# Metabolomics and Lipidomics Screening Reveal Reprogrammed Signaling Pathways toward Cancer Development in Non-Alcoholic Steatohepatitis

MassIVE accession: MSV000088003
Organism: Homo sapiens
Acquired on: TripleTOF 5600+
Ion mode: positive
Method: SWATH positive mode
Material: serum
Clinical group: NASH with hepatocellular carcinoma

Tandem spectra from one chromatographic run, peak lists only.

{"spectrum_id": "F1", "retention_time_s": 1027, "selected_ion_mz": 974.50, "peak_list": [[534.2895,100],[616.1711,37],[535.2949,23],[518.3192,23],[496.3383,20],[558.2895,16],[966.3388,15],[536.2874,15],[957.0071,14],[965.3491,12],[617.1849,12],[960.7037,11],[475.2254,10],[654.1202,10]]}

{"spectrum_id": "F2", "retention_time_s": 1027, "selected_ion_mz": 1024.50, "peak_list": [[534.2913,100],[1015.6582,30],[1013.6356,28],[616.1690,28],[535.2947,24],[1016.6699,23],[518.3229,21],[536.2961,19],[1014.6546,13],[496.3363,9],[558.2945,8],[559.3072,8],[1003.3363,8],[1000.3734,7]]}

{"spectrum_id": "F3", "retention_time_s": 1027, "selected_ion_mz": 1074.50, "peak_list": [[534.2926,100],[1054.6202,26],[535.2963,22],[616.1776,21],[536.2913,20],[1053.6450,18],[1060.3680,16],[1052.5636,13],[1062.6315,13],[518.3209,13],[1072.6392,12],[558.2932,11],[1063.5276,11],[475.2199,10]]}

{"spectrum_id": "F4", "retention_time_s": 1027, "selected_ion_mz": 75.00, "peak_list": [[59.0481,100],[61.0323,23],[69.0429,23],[60.0790,14],[53.0003,13],[72.0799,13],[60.0522,9],[72.0434,9],[73.0632,6],[70.0636,5],[65.0364,5],[56.0505,5],[67.0545,5],[57.0634,4]]}

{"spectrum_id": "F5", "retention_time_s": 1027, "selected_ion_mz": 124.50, "peak_list": [[118.0868,100],[58.0657,69],[59.0730,38],[59.0495,27],[121.0286,19],[65.0382,18],[73.0644,14],[122.0942,12],[109.0107,11],[91.0567,10],[93.0576,9],[79.0549,9],[107.0576,9],[121.1016,8]]}

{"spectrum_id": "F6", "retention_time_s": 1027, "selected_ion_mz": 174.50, "peak_list": [[158.1543,100],[135.0436,44],[149.0236,32],[105.0697,21],[133.0645,20],[73.0645,19],[162.1070,18],[156.0813,17],[135.1024,16],[171.1481,16],[163.0405,15],[157.0781,14],[170.0984,14],[107.0522,14]]}

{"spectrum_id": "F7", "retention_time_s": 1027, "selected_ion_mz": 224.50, "peak_list": [[205.1575,100],[165.1248,98],[149.0217,94],[220.1797,44],[159.0630,39],[165.0509,31],[219.1695,29],[217.1037,28],[93.0659,27],[207.1623,26],[206.1616,25],[177.0586,23],[177.1246,21],[131.0836,19]]}

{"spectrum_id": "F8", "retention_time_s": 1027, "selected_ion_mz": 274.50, "peak_list": [[149.0212,100],[223.1311,99],[224.1347,24],[265.1418,19],[150.0240,12],[256.2980,11],[135.0420,9],[167.0679,8],[205.0823,7],[153.0540,6],[266.1451,6],[133.0896,4],[270.3127,4],[197.1131,4]]}

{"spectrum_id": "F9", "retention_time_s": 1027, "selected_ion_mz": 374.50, "peak_list": [[351.1910,100],[149.0213,89],[293.2130,38],[365.2862,35],[355.0719,34],[372.3073,32],[359.2325,30],[335.2901,26],[103.0730,26],[325.2407,25],[353.1863,24],[338.2794,24],[367.2254,22],[350.3008,22]]}

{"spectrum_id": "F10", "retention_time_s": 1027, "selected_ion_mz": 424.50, "peak_list": [[422.3239,100],[408.3217,51],[409.3185,33],[403.2484,28],[407.2772,26],[421.2820,25],[411.2297,24],[419.2234,23],[410.3299,20],[406.2708,19],[397.3055,19],[415.3065,18],[413.2838,18],[185.1166,17]]}

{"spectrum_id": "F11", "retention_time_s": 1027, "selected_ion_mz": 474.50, "peak_list": [[184.0719,100],[185.0752,18],[124.9992,6],[313.2716,4],[186.0764,4],[86.0965,3],[104.1073,1],[341.0164,1],[466.3253,1],[468.3387,1],[445.1172,1]]}

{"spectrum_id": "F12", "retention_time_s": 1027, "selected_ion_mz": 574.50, "peak_list": [[558.2971,100],[559.3013,36],[499.2260,28],[184.0752,21],[496.3412,19],[568.3364,18],[560.2953,17],[104.1070,14],[518.3201,13],[569.3304,11],[500.2282,10],[566.3236,10],[523.2212,10],[561.3090,9]]}

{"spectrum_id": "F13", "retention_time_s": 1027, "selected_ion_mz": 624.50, "peak_list": [[616.1772,100],[617.1798,69],[557.1624,17],[618.1825,11],[614.1820,9],[558.1678,9],[534.2943,6],[615.1830,5],[355.0677,4],[610.1788,3],[619.1739,3],[475.2193,2],[498.1542,2],[559.1703,2]]}

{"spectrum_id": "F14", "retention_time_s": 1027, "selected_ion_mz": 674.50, "peak_list": [[616.1756,100],[617.1778,52],[654.1293,26],[661.2844,15],[618.1787,12],[534.2912,11],[655.1355,10],[610.1381,9],[662.2899,9],[614.1791,7],[672.1335,7],[661.1682,6],[638.1525,5],[611.1392,4]]}

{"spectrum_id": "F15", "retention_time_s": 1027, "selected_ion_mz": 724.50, "peak_list": [[655.1368,100],[703.5764,74],[616.1781,72],[701.1339,71],[534.2941,70],[184.0736,47],[656.1294,46],[704.5737,34],[617.1912,32],[702.1398,32],[611.1451,32],[654.1366,28],[707.4360,26],[535.3036,24]]}

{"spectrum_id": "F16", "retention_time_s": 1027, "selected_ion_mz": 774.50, "peak_list": [[534.2926,100],[767.4529,90],[616.1744,69],[518.3224,56],[751.4650,46],[535.2962,38],[752.4645,35],[617.1801,29],[768.4680,28],[475.2222,24],[769.4553,23],[770.4776,22],[763.9911,20],[753.4773,19]]}

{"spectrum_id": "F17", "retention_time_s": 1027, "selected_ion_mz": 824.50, "peak_list": [[534.2946,100],[518.3201,47],[535.2964,35],[808.4980,23],[616.1682,20],[519.3251,16],[809.4961,15],[807.5056,13],[536.2954,12],[475.2258,10],[806.5737,9],[807.5859,8],[812.5231,8],[617.1748,7]]}

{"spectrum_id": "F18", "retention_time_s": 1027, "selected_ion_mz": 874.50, "peak_list": [[534.2939,100],[616.1768,66],[518.3209,40],[535.2950,37],[617.1802,25],[475.2166,14],[536.3027,12],[854.4212,9],[851.4971,9],[558.2927,9],[519.3227,9],[862.6042,9],[582.2885,9],[579.5294,9]]}

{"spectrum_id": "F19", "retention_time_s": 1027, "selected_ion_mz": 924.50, "peak_list": [[534.2922,100],[616.1736,56],[535.2995,37],[617.1777,28],[518.3149,23],[922.3496,15],[919.4522,14],[475.2191,13],[558.3077,13],[920.3138,12],[922.0297,12],[654.1273,12],[536.2966,11],[915.5111,11]]}

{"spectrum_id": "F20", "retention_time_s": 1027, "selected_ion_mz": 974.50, "peak_list": [[534.2892,100],[535.2986,39],[616.1681,29],[966.3626,22],[518.3204,20],[496.3344,19],[967.3481,18],[617.1746,16],[475.2189,12],[558.2871,12],[536.2917,10],[967.5839,9],[960.1614,9],[964.3019,8]]}

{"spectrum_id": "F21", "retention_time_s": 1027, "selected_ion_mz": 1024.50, "peak_list": [[534.2914,100],[1013.6418,50],[1015.6733,39],[1014.6570,34],[535.2963,30],[1016.6812,26],[616.1711,21],[1017.6756,20],[518.3183,20],[617.1753,14],[558.2955,14],[536.2973,13],[1021.6835,12],[1010.5795,11]]}

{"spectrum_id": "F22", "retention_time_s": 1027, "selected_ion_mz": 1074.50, "peak_list": [[534.2965,100],[558.2931,18],[616.1849,17],[535.2999,17],[1054.6334,16],[1051.6052,14],[496.3414,13],[518.3292,11],[1065.5519,10],[1054.4152,9],[1053.6736,8],[1063.6295,8],[536.2986,8],[1068.4802,7]]}

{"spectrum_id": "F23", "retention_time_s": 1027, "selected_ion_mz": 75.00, "peak_list": [[59.0495,100],[69.0453,25],[70.0645,16],[61.0314,15],[53.0017,14],[58.0293,11],[60.0519,11],[51.0224,10],[72.0817,8],[60.0826,7],[56.0502,6],[53.0367,5],[54.0399,3],[65.0396,3]]}

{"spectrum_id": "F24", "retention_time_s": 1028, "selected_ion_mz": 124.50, "peak_list": [[118.0863,100],[58.0657,61],[59.0494,21],[59.0724,21],[73.0661,18],[121.0330,17],[114.0891,16],[77.0402,15],[65.0385,14],[72.0802,14],[122.0963,12],[108.0811,11],[91.0548,10],[67.0524,8]]}

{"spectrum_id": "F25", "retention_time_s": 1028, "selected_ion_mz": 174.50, "peak_list": [[158.1525,100],[149.0195,61],[135.0424,56],[135.1007,37],[107.0477,23],[102.0898,19],[115.0530,19],[162.1111,18],[95.0474,18],[105.0708,17],[91.0543,16],[81.0678,16],[170.0987,16],[133.0664,16]]}

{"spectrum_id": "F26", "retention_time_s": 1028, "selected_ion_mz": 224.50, "peak_list": [[205.1574,100],[149.0215,87],[165.1270,69],[219.1728,32],[220.1829,28],[91.0537,28],[165.0546,27],[93.0683,26],[135.0407,22],[77.0371,21],[159.0647,21],[57.0683,18],[167.0719,17],[207.1686,17]]}

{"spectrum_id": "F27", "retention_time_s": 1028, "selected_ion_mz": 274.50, "peak_list": [[149.0215,100],[223.1316,96],[224.1339,21],[265.1428,20],[150.0251,12],[167.0676,9],[135.0435,9],[256.2986,8],[205.0851,7],[153.0511,6],[57.0689,5],[121.0260,5],[201.0452,5],[251.1972,5]]}

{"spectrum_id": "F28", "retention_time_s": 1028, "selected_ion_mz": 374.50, "peak_list": [[149.0220,100],[351.1910,90],[365.2834,44],[293.2140,40],[325.2349,33],[175.1333,32],[367.2149,31],[371.1293,31],[363.2464,30],[371.3129,29],[354.2812,28],[372.3090,26],[345.2342,23],[337.2722,23]]}

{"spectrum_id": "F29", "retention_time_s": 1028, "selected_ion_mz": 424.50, "peak_list": [[422.3233,100],[408.3216,59],[409.3043,46],[406.2620,40],[403.2492,39],[421.2355,28],[371.2580,27],[409.1846,26],[419.2240,26],[405.2616,26],[407.2697,25],[391.2821,25],[419.2997,24],[112.8948,22]]}

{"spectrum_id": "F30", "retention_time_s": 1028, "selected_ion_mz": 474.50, "peak_list": [[184.0709,100],[185.0742,18],[124.9983,6],[313.2716,4],[186.0757,3],[86.0949,3],[445.1161,1],[341.0148,1],[104.1044,1],[258.1084,1],[466.3237,1]]}
